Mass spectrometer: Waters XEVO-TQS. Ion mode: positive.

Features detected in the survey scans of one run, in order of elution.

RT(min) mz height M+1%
7.51 119.766 2.3e6 -
7.51 265.121 2.2e6 -
7.51 290.787 2.2e6 -
7.56 302.820 5.4e6 -
7.56 429.422 3.2e6 -
7.56 408.173 3.0e6 -
7.56 279.138 2.7e6 -
7.56 431.983 2.6e6 -
7.56 301.668 2.5e6 -
7.56 314.981 2.5e6 -
7.56 422.702 2.5e6 -
7.56 331.623 2.3e6 -
7.56 314.725 2.2e6 -
7.62 315.109 3.4e6 -
7.62 407.789 3.4e6 -
7.62 274.658 3.3e6 -
7.62 361.065 2.7e6 -
7.62 350.952 2.6e6 -
7.62 120.086 2.6e6 -
7.62 361.001 2.5e6 -
7.62 402.604 2.5e6 -
7.67 276.770 3.5e6 -
7.67 280.802 3.2e6 -
7.67 226.078 2.9e6 -
7.67 403.116 2.5e6 -
7.72 288.227 4.1e6 -
7.72 274.722 4.0e6 -
7.72 276.834 3.2e6 -
7.72 408.109 3.2e6 -
7.72 386.795 2.9e6 -
7.72 344.808 2.3e6 -
7.72 386.667 2.1e6 -
7.77 330.150 3.5e6 -
7.77 276.642 3.2e6 -
7.77 274.594 3.1e6 -
7.77 359.401 3.1e6 -
7.77 262.497 3.0e6 -
7.77 501.236 3.0e6 -
7.77 311.717 2.9e6 -
7.77 312.037 2.9e6 -
7.77 303.972 2.9e6 -
7.77 288.483 2.8e6 -
7.77 264.929 2.4e6 -
7.77 302.052 2.4e6 -
7.77 287.267 2.4e6 -
7.83 262.945 4.8e6 -
7.83 274.850 4.7e6 -
7.83 351.144 3.4e6 -
7.83 290.915 3.1e6 -
7.83 305.124 3.0e6 -
7.83 278.882 2.8e6 -
7.83 344.040 2.7e6 -
7.83 330.790 2.7e6 -
7.83 350.888 2.6e6 -
7.83 473.074 2.5e6 -
7.83 472.754 2.4e6 -
7.88 344.680 3.3e6 -
7.88 472.882 3.1e6 -
7.88 302.692 2.8e6 -
7.88 527.734 2.6e6 -
7.88 304.932 2.4e6 -
7.88 430.702 2.3e6 -
7.88 331.174 2.0e6 -
7.93 277.090 3.5e6 -
7.93 336.743 3.4e6 -
7.93 281.058 3.3e6 -
7.93 446.128 2.9e6 -
7.93 349.992 2.8e6 -
7.93 301.988 2.7e6 -
7.93 301.924 2.6e6 -
7.93 302.116 2.5e6 -
7.93 500.532 2.5e6 -
7.93 330.982 2.5e6 -
7.93 304.676 2.2e6 -
7.93 386.731 2.2e6 -
7.93 361.193 2.1e6 -
7.99 777.034 3.4e6 -
7.99 333.543 3.1e6 -
7.99 278.754 2.5e6 -
7.99 403.052 2.5e6 -
7.99 314.661 2.4e6 -
7.99 330.214 2.4e6 -
8.04 331.047 3.4e6 -
8.04 336.679 3.4e6 -
8.04 528.054 2.9e6 -
8.04 329.574 2.8e6 -
8.04 276.898 2.6e6 -
8.04 263.265 2.5e6 -
8.04 331.879 2.2e6 -
8.09 262.753 4.3e6 -
8.09 337.255 3.5e6 -
8.09 360.873 2.6e6 -
8.09 330.662 2.3e6 -
8.14 261.025 3.1e6 -
8.14 301.860 3.1e6 -
8.14 329.702 2.8e6 -
8.14 247.008 2.3e6 -
8.20 360.105 3.4e6 -
8.20 527.926 2.9e6 -
8.20 312.229 2.6e6 -
